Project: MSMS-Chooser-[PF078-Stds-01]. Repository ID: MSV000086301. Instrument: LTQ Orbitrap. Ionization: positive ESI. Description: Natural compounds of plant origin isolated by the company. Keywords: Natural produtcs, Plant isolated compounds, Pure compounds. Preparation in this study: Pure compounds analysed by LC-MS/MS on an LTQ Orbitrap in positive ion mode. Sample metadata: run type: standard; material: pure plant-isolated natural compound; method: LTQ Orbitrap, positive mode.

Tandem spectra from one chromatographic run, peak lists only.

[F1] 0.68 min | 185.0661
strong (>30%): 65.0063 78.0139 79.0217 107.0526 124.9914
medium (5-30%): 62.0191 62.9905 114.9862 145.9874 153.9598

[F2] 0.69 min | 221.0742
strong (>30%): 150.0373 161.0023 221.0743
medium (5-30%): 96.0445 205.9821
weak (<5%): 61.0113 98.0061 126.0010 127.0085 159.0064

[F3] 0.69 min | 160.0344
strong (>30%): 79.0217 80.0251 81.0175 82.0208
medium (5-30%): 65.9942 80.0209
weak (<5%): 63.9984

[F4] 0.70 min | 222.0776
strong (>30%): 222.0770
medium (5-30%): 61.0112 62.0190 84.8778 94.9686 124.1017 150.0370 151.0402 161.0027

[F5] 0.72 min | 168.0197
strong (>30%): 62.9905 78.0138 79.0216 108.0164 134.9559 150.9509
medium (5-30%): 61.0113 138.0180 144.9876 152.9665

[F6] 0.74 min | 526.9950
strong (>30%): 148.9910 164.9859 274.9924
medium (5-30%): 132.9960

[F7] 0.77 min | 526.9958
strong (>30%): 148.9910 164.9859 274.9924
medium (5-30%): 132.9959

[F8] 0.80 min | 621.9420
strong (>30%): 182.9439 183.9519 277.9819 323.9329
medium (5-30%): 57.9667 72.9389 201.9626 207.2313 259.9696 369.9392

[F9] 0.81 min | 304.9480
strong (>30%): 182.9439 183.9516 200.9543 226.9332 244.9447
medium (5-30%): 87.9070 138.9720 167.9748 226.9125 304.9483

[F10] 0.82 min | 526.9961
strong (>30%): 148.9910 274.9924
medium (5-30%): 164.9860
weak (<5%): 132.9960

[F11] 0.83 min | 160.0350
strong (>30%): 79.0219 80.0253 81.0177 82.0209
medium (5-30%): 80.0211
weak (<5%): 63.9986 65.9943 96.0448 118.0023

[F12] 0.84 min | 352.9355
strong (>30%): 183.9519 201.9632
medium (5-30%): 154.9670 200.9543 214.9721 244.9835

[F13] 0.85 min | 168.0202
strong (>30%): 62.9907 78.0141 79.0219 108.0168 134.9564 150.9514
medium (5-30%): 61.0115 138.0185 144.9882 152.9669

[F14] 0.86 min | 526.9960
strong (>30%): 148.9905 164.9854 274.9915
weak (<5%): 132.9955

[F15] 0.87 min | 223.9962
strong (>30%): 62.0192 96.0446
medium (5-30%): 61.0113 90.9481 98.0060 118.9247 126.0007 144.0110 183.9738 201.9843

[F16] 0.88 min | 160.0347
strong (>30%): 79.0218 80.0251 81.0175 82.0208
medium (5-30%): 80.0210
weak (<5%): 63.9985 65.9942 118.0018

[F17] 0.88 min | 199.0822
strong (>30%): 57.0706 65.0063 121.0682
weak (<5%): 79.0218

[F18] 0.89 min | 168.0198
strong (>30%): 62.9906 78.0139 79.0217 108.0166 134.9561 150.9511
medium (5-30%): 114.9861 138.0183 144.9879 152.9668

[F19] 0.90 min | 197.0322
strong (>30%): 57.0707 107.0003 116.0053 137.0289 167.0305 180.9666
medium (5-30%): 56.9656 79.0217 128.0234 158.0248

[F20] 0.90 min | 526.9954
strong (>30%): 148.9905 164.9855 274.9914
medium (5-30%): 132.9953
weak (<5%): 262.8497

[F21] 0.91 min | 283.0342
strong (>30%): 70.0656 84.9599 162.1122 223.0305
medium (5-30%): 144.1016 162.9734 205.0197

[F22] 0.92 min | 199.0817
strong (>30%): 57.0706 121.0680
medium (5-30%): 65.0062
weak (<5%): 79.0217

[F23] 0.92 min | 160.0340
strong (>30%): 79.0216 80.0250 81.0174 82.0207
medium (5-30%): 80.0209
weak (<5%): 63.9983 65.9942 96.0445 118.0015

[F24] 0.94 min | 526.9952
strong (>30%): 148.9902 164.9855 274.9912
medium (5-30%): 132.9960 151.1457 512.2617
weak (<5%): 239.0172 315.3734 375.6581 406.9427

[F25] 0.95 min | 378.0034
strong (>30%): 127.0083
medium (5-30%): 80.0135 96.0446 111.0135 127.9621 155.9573 203.0268 218.0150 345.2704 378.0051

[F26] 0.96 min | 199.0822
strong (>30%): 121.0682
medium (5-30%): 57.0706 65.0063 79.0218

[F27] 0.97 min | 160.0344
strong (>30%): 79.0216 80.0250 81.0174 82.0207
medium (5-30%): 80.0209
weak (<5%): 63.9983 65.9941 96.0445 118.0015

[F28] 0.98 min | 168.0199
strong (>30%): 62.9906 78.0138 79.0217 108.0165 134.9559 138.0181 150.9510
medium (5-30%): 61.0113 144.9879 152.9666

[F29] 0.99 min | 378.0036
strong (>30%): 127.0084
medium (5-30%): 80.0134 96.0446 111.0136 128.0164 136.0211 155.9568 218.0142 219.0215 250.9935

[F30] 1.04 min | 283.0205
strong (>30%): 126.0548 156.0114 162.1122 283.0204
medium (5-30%): 70.0656 96.0444 128.0162 141.0243 144.1019 172.0061

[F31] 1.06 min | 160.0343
strong (>30%): 79.0217 80.0251 81.0175 82.0207
medium (5-30%): 80.0209 118.0014
weak (<5%): 63.9984 65.9941 72.0814 96.0447

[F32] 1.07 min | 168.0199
strong (>30%): 62.9906 78.0139 79.0216 108.0165 134.9560 138.0181 150.9511
medium (5-30%): 61.0113 144.9879 152.9665

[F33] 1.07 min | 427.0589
strong (>30%): 307.0518 349.0447 367.0554
medium (5-30%): 289.0414 325.0623
weak (<5%): 65.9513 243.0912 271.0319 302.9785 355.8180

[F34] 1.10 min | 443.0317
strong (>30%): 365.0179
medium (5-30%): 67.9434 72.9092 150.1935 150.9508 168.9613 301.0577 323.0275 354.2181

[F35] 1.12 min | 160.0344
strong (>30%): 79.0217 80.0250 81.0174 82.0207
medium (5-30%): 80.0209 118.0014
weak (<5%): 63.9983 65.9941 72.0813 108.9963

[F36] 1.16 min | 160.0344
strong (>30%): 79.0216 80.0250 81.0174 82.0206
medium (5-30%): 80.0208 118.0014
weak (<5%): 63.9984 65.9941 96.0446 116.0051

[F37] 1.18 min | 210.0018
strong (>30%): 210.0015
medium (5-30%): 147.0110 191.9905
weak (<5%): 117.0184 134.0035 182.0773 206.7592

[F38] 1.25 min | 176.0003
strong (>30%): 106.9999 116.0051
medium (5-30%): 86.0039 125.0104 137.0015 146.0068
weak (<5%): 76.9985 95.0089 97.9945

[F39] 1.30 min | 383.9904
strong (>30%): 148.9905 383.9905
medium (5-30%): 132.9955 163.9776 171.0556 187.0322 203.0275 226.0168 257.9889 273.9830

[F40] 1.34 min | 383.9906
strong (>30%): 383.9902
medium (5-30%): 132.9955 148.9902 163.9773 171.0549 187.0321 234.9996 257.9878 273.9836 306.0229

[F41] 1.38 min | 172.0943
strong (>30%): 94.0321 148.9768 172.0939
medium (5-30%): 78.9849 89.9400 107.9508 128.9500 130.9662 151.0206

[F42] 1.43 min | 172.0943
strong (>30%): 94.0323 148.9770 172.0943
medium (5-30%): 64.8878 89.9401 107.9502 109.1014 125.9607 130.9665 150.0136

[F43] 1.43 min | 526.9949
strong (>30%): 274.9919
medium (5-30%): 132.9958 148.9903 155.1935 164.9856
weak (<5%): 50.9988 131.1145 175.1117 195.9197 357.1666

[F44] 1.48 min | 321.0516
strong (>30%): 84.9601 180.9839 321.0515
medium (5-30%): 94.9882 162.9736 164.9694 182.9791 240.9870 242.9839
weak (<5%): 273.0192

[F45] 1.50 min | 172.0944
strong (>30%): 148.9769 172.0941
medium (5-30%): 89.9402 94.0322 107.9503 125.9606 128.9506 130.9662
weak (<5%): 150.0137 161.1511

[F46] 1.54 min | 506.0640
strong (>30%): 270.0555
medium (5-30%): 58.8879 92.0103 94.8827 135.1568 258.9964

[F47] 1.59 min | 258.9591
strong (>30%): 132.9956 148.9905
medium (5-30%): 152.9510 196.9569
weak (<5%): 84.9602 98.0472 134.9563 154.9669 180.9413 198.9541

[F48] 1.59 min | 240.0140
strong (>30%): 96.0446 97.0478 240.0135
medium (5-30%): 111.0137 112.0173 113.0094 114.0127 126.0004 144.0112 146.0067

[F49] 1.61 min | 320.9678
strong (>30%): 84.9600 228.9718 320.9681
medium (5-30%): 56.9653 162.9736 180.9838 182.9807 183.9739 201.9847 210.9608

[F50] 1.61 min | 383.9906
strong (>30%): 148.9903 383.9908
medium (5-30%): 107.8901 132.9956 159.8875 256.9811 257.9888

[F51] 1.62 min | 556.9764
strong (>30%): 210.9611 320.9671
medium (5-30%): 84.9598 160.1569 183.9717 201.9845 212.9770 228.9714 338.9781 505.4908

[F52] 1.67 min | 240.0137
strong (>30%): 240.0134
medium (5-30%): 96.0446 97.0478 111.0137 112.0173 113.0094 114.0126 144.0110 145.0144 147.0103

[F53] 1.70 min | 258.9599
strong (>30%): 132.9957 148.9906
medium (5-30%): 152.9508 154.9668 180.9839 196.9563 198.9552
weak (<5%): 134.9563 136.9514 152.9662

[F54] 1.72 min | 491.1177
strong (>30%): 255.1103 258.9969
medium (5-30%): 132.9962 148.9906
weak (<5%): 259.1046 293.7561

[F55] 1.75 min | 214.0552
strong (>30%): 141.0006 154.0519 184.0537
medium (5-30%): 79.0217 95.0493 125.0310 146.0602 158.0271 163.0571 175.0485

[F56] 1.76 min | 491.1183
strong (>30%): 255.1104 258.9970
medium (5-30%): 148.9906 259.1055
weak (<5%): 93.9582 147.0395 160.9327 341.1621 352.9953

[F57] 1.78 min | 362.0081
strong (>30%): 111.0135
medium (5-30%): 80.0135 96.0442 112.0210 127.0083 155.9569 219.0221 234.9990 252.0025 362.0085

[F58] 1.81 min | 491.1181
strong (>30%): 255.1103 258.9966
medium (5-30%): 92.0045 132.9955 148.9904 149.8662 178.9791 193.8405 238.7447 259.1035

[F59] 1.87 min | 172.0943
strong (>30%): 148.9769 172.0942
medium (5-30%): 71.9298 89.9400 94.0322 107.9505 122.0190 125.9609 130.9661 150.0138

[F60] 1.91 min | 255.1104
strong (>30%): 255.1101
medium (5-30%): 104.0559 130.1259 132.9608 142.0952 148.9553 161.8125 172.8890 176.9499 194.9606

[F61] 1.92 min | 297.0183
strong (>30%): 111.0135 124.0213 201.0478 234.0278
medium (5-30%): 236.1722
weak (<5%): 84.0811 106.8863

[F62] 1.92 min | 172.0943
strong (>30%): 148.9769 172.0941
medium (5-30%): 71.9298 89.9401 94.0323 107.9504 122.0192 125.9605 130.9663 150.0139

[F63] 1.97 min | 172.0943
strong (>30%): 89.9400 94.0321 130.9660 148.9768 172.0941
medium (5-30%): 107.9503 122.0191 125.9610 146.9613 150.0139

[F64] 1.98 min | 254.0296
strong (>30%): 254.0297
medium (5-30%): 96.0447 110.0604 111.0636 125.0295 126.0328 127.0252 158.0273 159.0303 160.0228

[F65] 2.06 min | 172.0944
strong (>30%): 148.9769 172.0942
medium (5-30%): 71.9298 84.9602 89.9401 94.0324 107.9504 125.9611 130.9662 150.0139

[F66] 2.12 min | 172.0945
strong (>30%): 130.9664 148.9771 172.0944
medium (5-30%): 72.9378 89.9402 94.0324 107.9505 122.0193 125.9613 150.0140

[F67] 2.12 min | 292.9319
strong (>30%): 128.0163 232.9281
medium (5-30%): 79.0216 84.9602 92.0050 120.0839 129.0198 158.9278 176.9383 250.9381

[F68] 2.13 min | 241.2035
strong (>30%): 84.9600 162.9734 180.9839
medium (5-30%): 58.0658 102.9702 198.9945
weak (<5%): 56.9654 134.9784 181.9867

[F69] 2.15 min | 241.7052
strong (>30%): 84.9600 162.9734 180.9839
medium (5-30%): 58.0658 102.9702 181.9870 198.9943
weak (<5%): 123.1168 163.9767

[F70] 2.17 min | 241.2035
strong (>30%): 84.9600 162.9733 180.9838
medium (5-30%): 102.9702 198.9945
weak (<5%): 56.9654 58.0657 134.9784 204.0000

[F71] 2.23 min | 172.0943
strong (>30%): 130.9662 148.9768 172.0940
medium (5-30%): 84.9602 89.9402 94.0322 107.9505 122.0187 125.9606 150.0143

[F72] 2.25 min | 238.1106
strong (>30%): 111.0136 112.0165 112.0220 113.0246 127.0085 128.0119 138.0218 156.0325 238.1102
medium (5-30%): 204.0301

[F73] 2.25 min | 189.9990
strong (>30%): 111.0137 127.0085
medium (5-30%): 189.9990
weak (<5%): 65.0219 79.0218

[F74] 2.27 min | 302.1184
strong (>30%): 62.0191 223.9432
medium (5-30%): 55.9351 71.9298 72.9378 149.9984 151.9586 161.9430 179.9532 241.9536

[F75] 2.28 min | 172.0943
strong (>30%): 94.0323 148.9768 172.0940
medium (5-30%): 72.9378 89.9400 107.9505 122.0187 125.9608 130.9665 150.0142

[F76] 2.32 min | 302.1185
strong (>30%): 62.0191 223.9432
medium (5-30%): 61.0112 71.9297 134.9200 151.9587 161.9430 179.9534 241.9537
weak (<5%): 55.9350

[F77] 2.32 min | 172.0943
strong (>30%): 148.9768 172.0940
medium (5-30%): 84.9598 89.9400 94.0320 107.9502 122.0191 125.9607 130.9660 150.0139

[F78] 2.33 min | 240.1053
strong (>30%): 84.9599 128.0161 162.9734 180.9839 240.1045
medium (5-30%): 95.0857 102.9699 198.9945
weak (<5%): 98.0626 147.9190

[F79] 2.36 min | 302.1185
strong (>30%): 62.0191 223.9433 302.1182
medium (5-30%): 61.0112 71.9297 90.9480 151.9587 161.9428 179.9536 241.9539

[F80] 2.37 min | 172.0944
strong (>30%): 148.9769 172.0943
medium (5-30%): 89.9404 94.0323 107.9505 122.0191 125.9608 130.9666 150.0138 163.0388

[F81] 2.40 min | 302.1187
strong (>30%): 62.0191 223.9432
medium (5-30%): 55.9348 71.9297 90.9480 118.9245 134.9193 161.9431 179.9535 241.9542

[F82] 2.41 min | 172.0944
strong (>30%): 89.9401 130.9663 148.9769 172.0942
medium (5-30%): 94.0324 107.9505 122.0192 125.9605 128.9509 150.0142

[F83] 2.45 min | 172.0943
strong (>30%): 148.9768 172.0941
medium (5-30%): 89.9400 94.0323 107.9505 122.0192 125.9607 128.9503 130.9664 150.0139

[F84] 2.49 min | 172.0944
strong (>30%): 148.9768 172.0942
medium (5-30%): 89.9402 94.0321 107.9503 122.0193 125.9608 130.9661 150.0143
weak (<5%): 112.9555

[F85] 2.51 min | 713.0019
strong (>30%): 187.0319 219.0042 367.9950
medium (5-30%): 257.9881
weak (<5%): 60.9150 74.8753 92.0734 164.1995 383.2556

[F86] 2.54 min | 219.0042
strong (>30%): 159.0064 187.0321 219.0045
medium (5-30%): 61.0113
weak (<5%): 96.0444 185.0165 186.0234 200.9992 203.0265

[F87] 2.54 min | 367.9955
strong (>30%): 187.0322 219.0042 367.9954
medium (5-30%): 132.9950 148.9905 241.9938 257.9884
weak (<5%): 60.0912 159.8038 315.0800

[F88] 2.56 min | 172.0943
strong (>30%): 148.9767 172.0941
medium (5-30%): 71.9298 89.9401 94.0323 107.9505 122.0191 125.9608 130.9663 150.0144

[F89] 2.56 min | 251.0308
strong (>30%): 125.0293 251.0303
medium (5-30%): 96.0445 126.0370 127.0085

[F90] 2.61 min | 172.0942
strong (>30%): 148.9767 172.0940
medium (5-30%): 84.9600 89.9398 94.0323 107.9504 122.0187 125.9608 130.9661 150.0140

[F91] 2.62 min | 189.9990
strong (>30%): 111.0136 127.0083
medium (5-30%): 167.0042 189.9990
weak (<5%): 88.0522

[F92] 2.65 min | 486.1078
strong (>30%): 167.0726 214.0680 259.1016
medium (5-30%): 244.0797
weak (<5%): 166.0649 448.7771

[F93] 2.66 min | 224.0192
strong (>30%): 62.0192 224.0190
medium (5-30%): 111.0137 112.0175 113.0096 114.0129 154.9470 155.9747 177.9560 200.9722

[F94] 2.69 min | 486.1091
strong (>30%): 167.0739 214.0693 259.1035
medium (5-30%): 353.7729
weak (<5%): 92.0956 145.8313

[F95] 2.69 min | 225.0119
strong (>30%): 113.0101 165.0074 225.0121
medium (5-30%): 62.0194 137.0125
weak (<5%): 111.0141 112.0178 156.9756 183.0186 190.0366

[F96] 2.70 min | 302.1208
strong (>30%): 62.0194 223.9445 302.1195
medium (5-30%): 71.9302 90.9483 105.9181 134.9206 161.9440 179.9551 241.9543

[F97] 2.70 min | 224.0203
strong (>30%): 62.0193 224.0192
medium (5-30%): 71.9299 111.0137 112.0174 113.0097 114.0132 154.9471 155.9747 200.9720

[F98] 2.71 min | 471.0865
strong (>30%): 183.0685 245.0872
medium (5-30%): 92.0047 167.0726 230.0635 471.0863
weak (<5%): 76.9272 282.7895 303.7342

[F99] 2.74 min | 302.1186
strong (>30%): 62.0191 223.9433 302.1188
medium (5-30%): 61.0114 71.9298 89.9401 161.9427 179.9538 223.9642 241.9551

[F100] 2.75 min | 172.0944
strong (>30%): 148.9770 172.0941
medium (5-30%): 84.9601 89.9402 94.0325 107.9504 122.0188 125.9611 130.9662 150.0146
